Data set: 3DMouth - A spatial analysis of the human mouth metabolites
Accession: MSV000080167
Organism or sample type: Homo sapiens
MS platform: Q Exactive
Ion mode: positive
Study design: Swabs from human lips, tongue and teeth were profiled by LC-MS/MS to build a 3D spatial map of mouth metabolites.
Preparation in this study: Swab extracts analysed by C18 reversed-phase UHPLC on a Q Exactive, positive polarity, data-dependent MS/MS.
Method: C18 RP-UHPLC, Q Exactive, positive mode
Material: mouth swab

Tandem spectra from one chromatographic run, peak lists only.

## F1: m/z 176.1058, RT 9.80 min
{"data": [[82.0531,34],[93.0451,8],[94.0530,18],[95.0608,21],[108.0684,11],[120.0557,6],[134.0712,56],[135.0790,100],[136.0740,6],[136.0853,9],[137.0819,4],[153.0894,6],[161.0819,9],[176.1056,58]]}

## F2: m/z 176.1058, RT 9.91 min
{"data": [[82.0531,35],[93.0451,7],[94.0530,15],[95.0608,20],[108.0684,10],[120.0557,6],[134.0712,49],[135.0790,100],[136.0740,5],[136.0854,10],[137.0820,4],[153.0895,7],[161.0819,9],[176.1056,65]]}

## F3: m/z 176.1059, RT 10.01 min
{"data": [[82.0531,33],[93.0452,7],[94.0530,16],[95.0608,20],[108.0685,10],[120.0557,6],[134.0713,52],[135.0790,100],[136.0741,6],[136.0854,9],[137.0819,5],[153.0895,7],[161.0819,8],[176.1056,65]]}

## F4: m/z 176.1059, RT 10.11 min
{"data": [[82.0531,37],[93.0452,7],[94.0530,16],[95.0608,22],[108.0685,11],[120.0558,7],[134.0713,51],[135.0791,100],[136.0741,5],[136.0854,10],[137.0821,4],[153.0896,7],[161.0820,9],[176.1057,68]]}

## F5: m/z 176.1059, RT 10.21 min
{"data": [[82.0531,34],[93.0452,7],[94.0530,16],[95.0608,20],[108.0685,10],[120.0558,7],[134.0713,52],[135.0791,100],[136.0740,6],[136.0855,11],[137.0820,5],[153.0895,6],[161.0819,8],[176.1057,63]]}

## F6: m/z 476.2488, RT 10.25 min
{"data": [[90.9779,3],[111.0454,14],[112.0893,2],[127.0770,3],[129.0558,3],[155.0702,100],[156.0746,7],[173.0816,21],[217.1103,17],[261.1372,3],[287.3272,3],[389.1876,16],[433.2061,59],[434.2089,16]]}

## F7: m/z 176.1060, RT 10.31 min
{"data": [[82.0531,35],[93.0452,7],[94.0530,15],[95.0608,21],[108.0685,10],[120.0557,7],[134.0713,49],[135.0790,100],[136.0740,5],[136.0852,9],[137.0820,4],[153.0894,6],[161.0820,9],[176.1056,65]]}

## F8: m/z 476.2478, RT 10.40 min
{"data": [[111.0456,7],[112.0881,3],[127.0764,4],[129.0556,3],[136.0879,3],[151.0991,3],[155.0702,100],[156.0756,5],[173.0812,22],[217.1067,23],[261.1370,3],[389.1876,16],[433.2059,71],[434.2102,20]]}

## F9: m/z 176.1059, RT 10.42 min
{"data": [[82.0531,34],[93.0452,7],[94.0530,14],[95.0608,20],[108.0685,9],[120.0558,6],[134.0713,49],[135.0791,100],[136.0740,6],[136.0854,11],[137.0820,5],[153.0895,7],[161.0820,9],[176.1057,65]]}

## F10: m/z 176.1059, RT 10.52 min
{"data": [[82.0531,36],[93.0452,7],[94.0530,14],[95.0608,20],[108.0685,9],[120.0557,6],[134.0713,48],[135.0790,100],[136.0741,5],[136.0853,9],[137.0820,4],[153.0895,7],[161.0820,9],[176.1056,70]]}

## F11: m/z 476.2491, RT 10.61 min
{"data": [[111.0457,13],[129.0565,6],[155.0701,100],[156.0750,6],[173.0812,27],[192.2200,3],[217.0906,4],[217.1104,19],[218.1124,4],[221.8422,3],[381.7459,3],[389.1868,12],[433.2066,60],[434.2175,17]]}

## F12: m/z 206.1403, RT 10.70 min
{"data": [[110.0716,34],[112.0874,41],[115.9643,47],[122.0715,37],[124.0873,42],[137.0821,100],[148.0869,44],[161.0821,37],[163.1001,50],[164.0954,64],[165.1157,38],[179.0926,46],[189.1133,49],[206.1433,95]]}

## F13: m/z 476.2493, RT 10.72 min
{"data": [[83.0506,4],[85.0774,4],[90.9779,3],[111.0459,11],[112.0883,4],[127.0767,3],[129.0568,4],[155.0703,100],[156.0753,5],[173.0814,28],[217.1072,20],[389.1879,12],[433.2068,65],[434.2097,19]]}

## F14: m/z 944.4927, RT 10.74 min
{"data": [[87.0453,3],[89.0612,9],[91.0584,2],[95.0174,5],[103.0757,100],[104.0802,4],[133.0878,5],[147.0474,6],[147.1035,20],[167.0578,4],[225.0460,6],[299.0668,4]]}

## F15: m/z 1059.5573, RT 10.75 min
{"data": [[87.0455,4],[89.0602,8],[91.0588,4],[95.0173,4],[103.0757,100],[104.0800,5],[133.0873,4],[147.0494,4],[147.1035,19],[225.0464,4],[363.2022,2],[407.2335,3]]}

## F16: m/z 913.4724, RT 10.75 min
{"data": [[87.0456,4],[89.0603,7],[91.0590,4],[95.0175,5],[103.0757,100],[104.0803,5],[117.0923,2],[133.0878,5],[147.0494,5],[147.1036,16],[167.0571,2],[225.0463,6],[363.2056,3],[913.4687,3]]}

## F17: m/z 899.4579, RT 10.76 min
{"data": [[89.0602,7],[95.0172,3],[103.0757,100],[104.0803,6],[133.0879,5],[147.0492,5],[147.1035,18],[225.0464,4],[299.0663,5],[309.2843,3],[319.1789,4],[451.2605,5],[495.2884,4],[539.3126,3]]}

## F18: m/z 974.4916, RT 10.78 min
{"data": [[89.0612,8],[90.9778,6],[103.0757,100],[104.0799,3],[147.0485,3],[147.1013,15],[158.9655,6],[226.9557,13],[319.1771,3],[495.2823,2],[539.3115,2],[934.7177,2],[949.1157,2],[971.4286,3]]}

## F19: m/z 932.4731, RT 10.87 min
{"data": [[89.0604,6],[103.0757,100],[147.1025,12],[184.8914,8],[252.8569,6],[252.8803,22],[320.8706,23],[388.8534,8],[391.0678,4],[407.2307,5],[456.8404,5],[524.8361,10],[595.8372,5],[914.7029,5]]}

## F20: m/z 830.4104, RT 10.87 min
{"data": [[89.0611,7],[90.9776,11],[99.1218,5],[103.0758,100],[147.1029,12],[158.9654,7],[226.9537,9],[533.4474,5],[804.7869,6],[819.2585,8]]}

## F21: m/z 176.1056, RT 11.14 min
{"data": [[82.0531,53],[83.0609,4],[93.0451,4],[94.0530,11],[95.0608,21],[108.0684,10],[120.0557,7],[128.9508,4],[134.0712,31],[135.0791,79],[136.0825,7],[153.0896,6],[161.0821,11],[176.1055,100]]}

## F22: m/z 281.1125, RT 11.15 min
{"data": [[84.9602,54],[89.0611,29],[102.9707,18],[107.0718,29],[208.8865,46],[213.8884,17],[219.0761,67],[226.8978,18],[231.8991,100],[234.9609,21],[236.8780,66],[237.0866,32],[241.8875,39],[259.8942,60]]}

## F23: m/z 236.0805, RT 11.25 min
{"data": [[84.9610,13],[113.9652,10],[131.9756,6],[155.0702,28],[163.0277,13],[169.9326,21],[183.9123,17],[201.9257,21],[203.9385,19],[213.9224,100],[214.0889,11],[219.9337,9],[231.9370,16],[236.0804,40]]}

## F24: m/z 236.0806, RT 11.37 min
{"data": [[84.9611,7],[113.9641,9],[155.0704,15],[163.0278,11],[169.9327,21],[183.9119,16],[201.9225,22],[203.9383,23],[213.9224,100],[214.9268,9],[219.9330,8],[226.8969,7],[231.9366,16],[236.0805,24]]}

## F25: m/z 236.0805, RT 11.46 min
{"data": [[113.9652,4],[155.0702,13],[163.0301,6],[169.9328,18],[183.9121,17],[201.9223,21],[203.9383,20],[213.9224,100],[214.0889,7],[214.9266,8],[219.9331,9],[226.8975,5],[231.9366,15],[236.0800,14]]}

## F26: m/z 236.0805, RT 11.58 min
{"data": [[84.9610,7],[155.0703,14],[163.0301,5],[169.9329,22],[183.9121,24],[185.9304,7],[201.9226,24],[203.9382,19],[213.9225,100],[214.0892,6],[214.9266,7],[219.9332,11],[231.9330,23],[236.0843,20]]}

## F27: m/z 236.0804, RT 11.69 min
{"data": [[84.9611,4],[155.0724,11],[163.0300,6],[169.9329,21],[183.9122,19],[185.9308,5],[201.9258,25],[203.9383,21],[213.8934,4],[213.9225,100],[214.9240,9],[219.9330,12],[231.9330,20],[236.0804,17]]}

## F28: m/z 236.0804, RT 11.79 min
{"data": [[84.9610,5],[155.0703,14],[163.0301,8],[169.9328,20],[183.9148,19],[185.9305,6],[201.9228,26],[203.9382,23],[213.9225,100],[214.0890,6],[214.9230,9],[219.9332,11],[231.9331,19],[236.0803,18]]}

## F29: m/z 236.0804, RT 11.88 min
{"data": [[84.9611,5],[155.0724,17],[163.0300,6],[169.9328,18],[177.0568,5],[183.9122,19],[201.9257,22],[203.9381,20],[213.9224,100],[214.0854,6],[214.9269,9],[219.9330,8],[231.9327,14],[236.0804,20]]}

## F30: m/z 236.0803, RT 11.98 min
{"data": [[84.9611,6],[155.0701,17],[163.0303,7],[169.9353,21],[173.0832,6],[183.9119,19],[201.9226,22],[203.9415,21],[213.9224,100],[214.0891,7],[214.9266,6],[219.9326,9],[231.9332,16],[236.0843,22]]}
